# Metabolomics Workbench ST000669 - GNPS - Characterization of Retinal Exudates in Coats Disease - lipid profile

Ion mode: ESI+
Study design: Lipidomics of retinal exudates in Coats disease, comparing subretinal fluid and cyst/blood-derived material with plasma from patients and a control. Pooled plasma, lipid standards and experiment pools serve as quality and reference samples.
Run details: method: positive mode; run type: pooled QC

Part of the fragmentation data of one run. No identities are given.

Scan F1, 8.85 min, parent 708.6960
mz,intensity
708.694,100
59.063,18
411.347,9
491.409,7
519.440,7
632.632,4
547.472,3
463.375,3
409.332,2
575.501,2
437.363,2
435.348,2
521.450,1
465.394,1
264.269,1
263.236,1
650.634,1
691.591,1

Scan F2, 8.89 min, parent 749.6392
mz,intensity
632.620,100
59.062,72
632.642,70
433.352,46
650.632,39
264.269,38
184.076,29
451.363,21
282.287,19
747.635,15
662.615,14
432.361,12
747.193,11
650.616,11
432.344,9
88.111,4

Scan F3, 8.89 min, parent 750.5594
mz,intensity
750.560,100
633.633,33
88.112,10
632.628,10
651.647,9
59.065,7
264.270,7
615.634,6
369.363,4
265.269,2
264.286,2
184.069,1
100.110,1
163.077,1

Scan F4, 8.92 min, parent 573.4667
mz,intensity
59.065,100
183.196,15

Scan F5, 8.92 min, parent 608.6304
mz,intensity
608.625,100
268.298,28
590.624,28
286.310,9
340.360,9
590.601,3
591.587,1
591.614,1

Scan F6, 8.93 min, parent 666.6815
mz,intensity
666.689,100
649.292,53
648.638,47
649.315,42
311.294,36
369.354,34
59.062,34
649.564,26
631.561,21
631.537,15
657.823,11
648.582,11
313.274,8
649.268,8
648.662,8
631.572,7
155.069,7
608.639,7
630.643,6
264.278,2
173.083,2

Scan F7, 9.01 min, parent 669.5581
mz,intensity
669.556,100
369.350,91
634.591,20
203.177,9
634.569,9
296.286,6
147.117,6
301.216,5
161.129,4
179.172,4
257.222,3
287.270,3
278.277,3
59.061,3
301.230,2
243.208,2
135.118,2
133.100,2
175.154,2
95.088,2
370.354,2
123.119,2

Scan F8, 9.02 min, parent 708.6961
mz,intensity
708.693,100
59.062,14
411.347,12
435.349,7
575.499,7
549.488,6
491.410,6
409.326,6
519.441,5
632.633,5
521.456,4
437.364,3
463.376,3
673.584,2
547.474,2
603.531,2
650.641,2
369.349,2
691.594,1
264.270,1
577.524,1
547.453,1

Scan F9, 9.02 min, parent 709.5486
mz,intensity
709.552,100
59.062,7
341.212,5
550.493,4
412.351,3
576.500,3
436.354,3
411.343,3
492.402,2
646.640,2
409.333,1
520.447,1
692.537,1
491.409,1
435.340,1
674.626,1
632.638,1
438.357,1
323.197,1
664.647,1
549.471,1
264.252,1

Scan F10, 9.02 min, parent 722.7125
mz,intensity
722.709,100
59.063,16
369.349,7
425.362,5
646.639,5
687.611,3
88.112,2
607.569,2
705.500,2
477.398,1
704.704,1
664.660,1
175.148,1
720.436,1
575.498,1
705.578,1
635.664,1
491.404,1
519.443,1
628.633,1
278.281,1
371.347,1

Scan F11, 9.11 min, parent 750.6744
mz,intensity
709.380,100
88.113,54
369.349,16
343.144,11
59.063,9
715.590,9
432.355,9
633.640,8
163.073,6
633.613,6
709.332,4
453.387,3
365.317,3
86.070,3
733.596,2
493.376,2

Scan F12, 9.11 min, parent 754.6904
mz,intensity
754.693,100
88.112,51
523.457,11
495.442,7
672.623,5
551.506,4
523.482,3
695.458,3
696.677,3
467.398,2
184.072,2
613.562,2
695.487,2
370.350,2
672.594,1
264.267,1
495.405,1
481.387,1
719.588,1
713.389,1
102.121,1

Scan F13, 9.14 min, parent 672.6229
mz,intensity
672.624,100
370.355,17
369.352,14
368.341,2
303.231,2
670.455,1
161.133,1
147.118,1
135.116,1
257.224,1
189.163,1
163.150,1
243.212,1
235.244,1
247.246,1
288.277,1

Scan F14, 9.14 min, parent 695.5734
mz,intensity
695.579,100
580.538,78
369.351,33
660.594,7
309.242,4
677.655,3
327.242,3
370.354,2
327.255,2
233.221,2
327.220,2
243.213,2
155.008,2
149.136,1
175.149,1
632.625,1
205.200,1
161.136,1
650.652,1
59.063,1
407.286,1
287.273,1

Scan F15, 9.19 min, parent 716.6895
mz,intensity
716.689,100
59.062,34
438.367,1
699.597,1
711.562,1

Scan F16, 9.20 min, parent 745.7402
mz,intensity
745.741,100
88.113,93
184.073,5
88.077,4
710.593,2
59.063,2
685.624,2
604.537,2
370.355,1

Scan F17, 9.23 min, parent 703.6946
mz,intensity
703.696,100
184.072,37
686.550,5
369.353,2
686.580,2
343.264,2
370.339,2
685.562,2
685.636,2
640.616,2
316.194,2
335.194,1
334.206,1
685.533,1
370.362,1
318.225,1
247.236,1
59.062,1
685.582,1

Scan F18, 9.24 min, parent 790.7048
mz,intensity
184.074,100
102.129,26
88.114,12
185.077,10
686.632,10
186.075,6
185.070,6
640.617,5

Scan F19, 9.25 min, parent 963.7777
mz,intensity
928.740,100
602.518,38
876.677,29
601.517,24
946.744,11
626.526,10
903.697,9
905.721,8
600.495,7
946.782,6
645.500,5
946.714,5
339.289,5
646.473,4
903.621,4
680.607,4
910.700,4
624.503,4
960.672,4
310.223,3
663.499,3
313.271,3

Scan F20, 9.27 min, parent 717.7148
mz,intensity
59.063,100
184.073,14
640.630,7
60.067,6
369.359,4
682.628,3
640.606,2
403.234,2
360.345,2
58.894,2

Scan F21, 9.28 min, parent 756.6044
mz,intensity
756.608,100
696.583,26
337.243,15
355.255,4
184.074,2
397.291,2
714.611,1
427.826,1
416.312,1
338.236,1
427.333,1
369.355,1

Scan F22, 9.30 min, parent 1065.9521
mz,intensity
391.285,100
640.626,79
675.667,29
149.023,14
279.160,7
360.352,4
167.034,4
408.308,4
261.148,3
658.637,2
113.133,1
392.288,1

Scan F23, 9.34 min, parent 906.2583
mz,intensity
906.255,100
429.089,31
355.070,22
341.018,8
281.051,7
221.084,6
503.108,3
295.103,3
415.035,2
889.231,2
207.032,2
266.999,1
400.985,1
577.127,1
651.145,1
369.122,1
489.055,1
359.028,1
147.065,1
903.357,1
299.061,1

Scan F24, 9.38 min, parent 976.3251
mz,intensity
976.329,100
88.113,33
916.641,16
856.570,12
812.559,11
911.494,5
681.629,4
680.635,3
941.521,3
923.554,3
916.704,3
680.581,3
916.488,2
894.751,2
854.578,2
680.610,2
574.461,2
911.460,2
894.719,2
958.602,1
102.131,1
89.119,1

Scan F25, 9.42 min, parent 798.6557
mz,intensity
798.651,100
391.284,54
575.503,36
149.023,16
525.392,12
501.392,7
167.033,5
279.161,5
184.074,4
499.380,3
781.651,3
261.146,3
408.308,3
161.131,2
102.129,2
527.413,2
577.523,2
763.629,2
227.057,1
113.132,1
780.696,1
680.610,1

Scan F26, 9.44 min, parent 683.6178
mz,intensity
370.354,100
369.351,64
683.626,63
368.339,43
648.578,30
367.335,29
279.232,3
161.130,3
371.356,2
372.358,2
666.581,2
135.117,2
280.235,2
147.116,2
680.621,2
175.150,2
244.215,2
243.211,2
162.135,1
215.180,1
258.231,1
666.552,1

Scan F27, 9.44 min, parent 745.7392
mz,intensity
745.742,100
88.113,84
59.063,12
184.072,9
573.475,4
496.444,3

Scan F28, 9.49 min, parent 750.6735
mz,intensity
750.665,100
88.113,15
549.481,6
477.399,6
453.390,5
491.404,3
451.378,3
575.503,2
479.407,2
561.489,2
549.501,1
505.429,1
563.495,1
465.396,1
715.663,1
577.517,1
535.456,1
733.720,1
467.417,1
561.465,1
533.463,1
589.516,1

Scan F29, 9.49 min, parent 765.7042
mz,intensity
548.474,100
494.425,65
520.443,61
466.397,45
493.425,41
522.458,41
547.469,41
468.415,41
576.504,38
467.409,32
519.443,31
465.392,31
521.453,16
492.414,16
575.502,13
748.641,13
102.128,10
491.404,10
604.531,8
603.525,6
580.531,5
264.239,4

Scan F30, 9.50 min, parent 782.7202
mz,intensity
782.716,100
184.073,67
88.113,29
551.503,16
599.503,11
523.472,7
723.462,6
723.512,4
780.071,4
59.062,2
495.446,2

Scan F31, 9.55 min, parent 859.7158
mz,intensity
859.715,100
758.568,23
548.476,14
842.696,8
576.503,7
184.073,7
550.490,6
549.482,6
547.473,6
88.113,3
600.510,3
772.604,3
575.511,2
602.521,2
776.550,2
574.500,2
799.575,2
772.636,1
764.504,1
599.509,1
801.704,1
552.509,1

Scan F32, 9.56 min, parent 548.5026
mz,intensity
475.407,100
419.345,81
149.058,49
531.475,40
531.388,23
107.051,19
489.265,19
167.070,15
401.205,9
205.115,4
121.064,3
451.359,3
419.380,3

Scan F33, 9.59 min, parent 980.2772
mz,intensity
980.272,100
429.088,24
503.107,21
355.070,17
281.051,15
341.018,8
221.084,7
415.037,4
963.249,4
295.103,3
963.724,2
299.061,2
369.122,2
207.031,2
147.065,1
266.999,1
400.984,1
977.136,1
359.030,1
577.125,1
725.160,1
489.055,1

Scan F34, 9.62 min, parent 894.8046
mz,intensity
577.514,100
599.492,86
877.720,82
598.489,72
597.478,53
603.532,47
596.476,40
859.773,29
579.532,20
575.504,16
859.719,12
595.467,11
877.778,11
807.561,8
578.526,8
605.544,7
621.536,6
184.073,6
261.222,6
549.480,6
859.673,5
891.875,5

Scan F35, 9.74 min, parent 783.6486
mz,intensity
184.074,100
59.063,19
185.076,14
600.498,9
599.501,9
781.164,6
724.480,6

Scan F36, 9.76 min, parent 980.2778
mz,intensity
980.275,100
429.088,14
503.107,11
355.070,9
281.051,8
341.018,4
221.084,4
963.250,2
963.725,2
415.037,2
295.103,2
369.123,1
299.062,1
207.032,1
147.065,1

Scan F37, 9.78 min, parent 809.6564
mz,intensity
809.657,100
184.074,4
59.062,3
750.574,3
750.521,2
578.513,2
626.510,2
569.473,1
185.077,1
507.424,1
774.610,1
750.490,1
749.575,1

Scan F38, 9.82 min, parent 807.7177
mz,intensity
807.709,100
59.062,12
797.665,7
184.071,5
547.457,2
185.073,2
748.569,1
747.511,1
550.485,1
797.620,1
624.493,1
146.987,1

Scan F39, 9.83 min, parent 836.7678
mz,intensity
836.759,100
577.518,22
88.113,22
549.484,10
551.509,5
523.470,4
605.536,3
184.073,3
819.721,2
579.527,2
777.579,2
577.481,2
819.683,2
551.488,1
59.064,1
563.457,1
716.483,1
575.485,1
313.283,1
102.127,1
537.458,1
563.434,1

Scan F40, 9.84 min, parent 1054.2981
mz,intensity
1054.290,100
355.070,28
429.089,18
503.108,16
281.051,13
221.084,8
1037.267,6
341.018,5
577.127,5
415.036,4
295.103,4
369.122,3
299.062,2
207.032,2
266.999,1
147.065,1
489.055,1
1050.916,1
400.984,1
1021.239,1
799.177,1
326.966,1

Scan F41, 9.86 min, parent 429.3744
mz,intensity
429.373,100
165.095,28
165.087,18
149.096,9
359.285,4
88.114,4
191.104,3
177.097,3
411.366,2
137.093,1

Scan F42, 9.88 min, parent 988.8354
mz,intensity
988.834,100
88.112,14
824.680,4
599.504,3
907.516,2
985.698,2
907.463,2
925.555,1
863.554,1
677.537,1
971.631,1
953.821,1
691.534,1
893.515,1

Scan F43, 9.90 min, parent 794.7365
mz,intensity
577.509,100
521.449,99
496.444,93
497.444,77
520.442,77
495.434,71
576.505,57
549.480,51
494.432,46
548.476,39
523.463,30
522.459,26
519.440,23
579.525,23
605.541,21
493.422,20
551.491,15
550.485,14
578.511,13
575.506,13
547.472,11
604.541,9

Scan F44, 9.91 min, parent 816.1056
mz,intensity
184.073,100
519.436,6
545.456,6
521.454,6
575.492,5
573.489,5
797.655,4
797.684,4
577.510,4
495.443,3
125.000,3
549.483,3
517.429,2
813.094,2
185.079,2
495.460,1
86.099,1

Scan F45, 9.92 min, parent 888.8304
mz,intensity
577.518,100
871.733,21
88.114,16
575.502,15
601.515,10
603.535,6
615.496,4
589.480,3
787.602,2
576.506,2
313.276,1
339.291,1
853.734,1

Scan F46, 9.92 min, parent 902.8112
mz,intensity
902.802,100
102.128,37
815.687,8
184.074,4
600.513,3
843.614,2
598.518,2
599.502,2
801.688,2
597.483,2
598.466,2
601.506,2
867.747,2
591.505,1
577.519,1
878.737,1
603.534,1
88.114,1
885.670,1
624.494,1
60.083,1
598.490,1

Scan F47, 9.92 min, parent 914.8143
mz,intensity
914.806,100
88.113,29
603.531,23
601.517,13
897.747,7
602.522,3
615.501,2
599.499,2
879.739,1
911.888,1
813.600,1
575.496,1
627.535,1

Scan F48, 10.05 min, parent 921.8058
mz,intensity
576.505,100
575.501,65
904.741,57
624.505,45
600.505,43
648.504,31
602.520,28
599.501,26
623.501,21
622.490,15
601.517,15
626.518,13
647.501,13
574.486,12
650.519,8
621.487,7
337.273,7
311.236,6
625.516,6
573.485,6
886.730,5
918.822,5

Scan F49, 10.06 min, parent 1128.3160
mz,intensity
1128.303,100
429.087,24
355.069,21
503.106,9
281.051,8
221.084,7
1111.284,6
341.017,5
295.103,4
577.124,3
369.121,3
415.036,3
651.143,2
207.032,1
299.061,1
1124.695,1
266.999,1
489.054,1
1095.251,1
147.065,1
400.983,1
873.200,1

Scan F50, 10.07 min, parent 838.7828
mz,intensity
838.777,100
88.113,30
551.507,15
579.529,5
523.469,5
184.073,4
779.600,4
495.461,3
565.491,2
791.538,1
495.414,1
565.463,1
773.538,1
495.441,1
577.503,1
577.532,1
60.066,1
59.061,1
151.149,1
582.458,1

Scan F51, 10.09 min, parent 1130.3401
mz,intensity
355.071,100
429.090,93
431.087,53
430.090,52
1113.286,50
356.071,44
281.052,41
357.069,39
221.084,37
503.107,29
505.106,23
341.019,20
504.109,19
295.104,18
282.053,14
369.121,12
283.050,11
415.037,10
222.086,9
342.019,9
579.126,9
207.033,8

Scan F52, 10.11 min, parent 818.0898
mz,intensity
521.458,100
549.489,66
523.469,47
184.072,42
495.442,39
519.443,38
573.491,36
547.464,33
545.460,31
801.673,29
577.527,27
801.706,24
800.751,18
313.270,17
185.077,14
575.485,12
518.539,12
573.470,10
495.422,9
603.527,8
551.497,8
520.535,8

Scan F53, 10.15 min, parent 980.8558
mz,intensity
980.859,100
102.129,36
963.727,8
963.679,1
60.083,1
655.491,1
963.821,1
879.683,1
88.113,1
945.818,1
599.501,1
977.715,1

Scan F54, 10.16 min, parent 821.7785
mz,intensity
548.474,100
576.506,81
524.474,78
522.459,58
547.471,49
523.472,43
550.490,41
521.455,35
575.504,35
604.537,24
549.486,19
578.521,19
577.518,8
603.533,7
804.718,6
520.444,4
552.509,3
263.237,3
819.105,2
313.273,2
519.441,2
551.503,2

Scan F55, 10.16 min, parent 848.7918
mz,intensity
550.491,100
551.494,99
575.495,97
549.481,87
577.508,73
574.490,70
603.525,62
576.505,61
548.475,52
602.521,45
831.734,31
573.486,22
547.469,21
601.519,13
813.720,7
552.505,7
553.508,6
264.240,4
578.520,4
263.237,4
579.521,4
605.542,4

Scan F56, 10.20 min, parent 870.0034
mz,intensity
782.565,100
575.499,93
573.489,91
597.484,61
599.511,41
853.706,36
184.074,29
524.479,26
595.480,25
551.505,24
599.471,23
571.474,19
523.473,18
852.719,15
565.807,14
853.745,13
601.516,13
261.219,11
571.450,10
549.484,10
783.529,10
768.584,10

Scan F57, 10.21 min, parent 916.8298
mz,intensity
916.822,100
88.113,25
605.547,15
603.531,6
899.756,4
601.513,3
913.900,1
877.742,1
617.502,1
877.706,1
59.062,1
815.697,1
604.535,1
575.504,1
856.736,1

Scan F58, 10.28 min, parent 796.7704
mz,intensity
523.470,100
551.502,55
495.440,12
579.533,9
239.237,2
211.205,1

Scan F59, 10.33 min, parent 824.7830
mz,intensity
551.494,100
550.490,84
524.473,59
525.477,58
579.524,58
578.522,43
549.484,29
523.468,27
553.506,21
552.505,18
577.518,14
607.557,4
522.458,4
807.729,3
606.554,3
521.454,2
822.125,2
239.236,1
211.205,1

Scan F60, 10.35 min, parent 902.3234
mz,intensity
602.520,100
902.321,63
604.536,54
603.526,48
601.518,47
597.866,36
613.891,18
884.769,15
579.525,14
605.544,10
885.768,8
580.529,7
578.526,7
600.504,5
599.488,5
577.526,3
627.525,3
628.535,3
605.515,3
314.278,2
265.253,2
885.723,2

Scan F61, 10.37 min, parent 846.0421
mz,intensity
573.496,100
575.492,46
549.489,42
547.471,42
758.568,32
758.541,30
551.499,22
184.072,17
601.521,16
829.726,15
369.345,12
549.457,11
573.447,10
523.467,10
600.510,8
313.273,7
601.488,5
573.471,5
551.516,5
758.607,4
578.522,3
261.216,2

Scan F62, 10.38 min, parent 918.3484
mz,intensity
613.889,100
918.346,77
614.896,18
612.886,17
915.412,1
611.932,1
611.879,1

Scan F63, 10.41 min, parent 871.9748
mz,intensity
575.502,100
599.507,71
577.521,37
573.490,37
855.749,20
599.480,19
784.594,15
597.482,11
551.494,9
184.073,9
601.518,8
263.233,8
869.992,6
855.698,6
854.738,5
177.156,4
837.748,4
784.547,4
161.135,4
602.536,4
598.462,4
598.500,4
